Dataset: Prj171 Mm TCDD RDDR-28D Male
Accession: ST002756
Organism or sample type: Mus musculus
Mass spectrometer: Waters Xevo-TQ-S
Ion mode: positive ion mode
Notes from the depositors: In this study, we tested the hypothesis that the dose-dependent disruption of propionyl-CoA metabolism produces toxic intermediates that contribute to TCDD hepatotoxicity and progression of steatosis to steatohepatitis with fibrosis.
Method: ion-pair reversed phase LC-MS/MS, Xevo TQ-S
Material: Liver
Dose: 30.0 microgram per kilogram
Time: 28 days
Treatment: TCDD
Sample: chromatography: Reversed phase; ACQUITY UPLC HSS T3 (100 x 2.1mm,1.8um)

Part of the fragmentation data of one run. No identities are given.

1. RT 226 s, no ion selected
peaks <- data.frame(mz_array = c(150.100, 156.100, 194.000, 208.000),
  intensity_array = c(100.0, 5.1, 13.6, 19.0))

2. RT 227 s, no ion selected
peaks <- data.frame(mz_array = c(150.100, 208.000),
  intensity_array = c(100.0, 20.3))

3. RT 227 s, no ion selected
peaks <- data.frame(mz_array = c(150.100, 194.000, 208.000),
  intensity_array = c(100.0, 18.7, 27.2))

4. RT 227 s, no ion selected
peaks <- data.frame(mz_array = c(150.100, 194.000, 208.000),
  intensity_array = c(100.0, 5.3, 7.2))

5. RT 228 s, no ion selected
peaks <- data.frame(mz_array = c(150.100, 156.100, 194.000, 208.000),
  intensity_array = c(100.0, 3.2, 4.4, 15.8))

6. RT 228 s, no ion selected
peaks <- data.frame(mz_array = c(150.100, 194.000, 208.000),
  intensity_array = c(100.0, 4.2, 10.9))

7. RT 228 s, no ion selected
peaks <- data.frame(mz_array = c(150.100, 156.100, 208.000),
  intensity_array = c(100.0, 5.6, 10.2))

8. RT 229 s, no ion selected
peaks <- data.frame(mz_array = c(150.100, 156.100, 194.000, 208.000),
  intensity_array = c(100.0, 6.0, 4.9, 9.5))

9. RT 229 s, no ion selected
peaks <- data.frame(mz_array = c(150.100, 208.000),
  intensity_array = c(100.0, 11.4))

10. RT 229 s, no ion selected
peaks <- data.frame(mz_array = c(150.100, 208.000),
  intensity_array = c(100.0, 7.5))

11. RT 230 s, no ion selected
peaks <- data.frame(mz_array = c(150.100, 156.100, 194.000, 208.000),
  intensity_array = c(100.0, 4.2, 6.8, 3.9))

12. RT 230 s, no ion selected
peaks <- data.frame(mz_array = c(150.100, 194.000, 208.000),
  intensity_array = c(100.0, 12.0, 14.4))
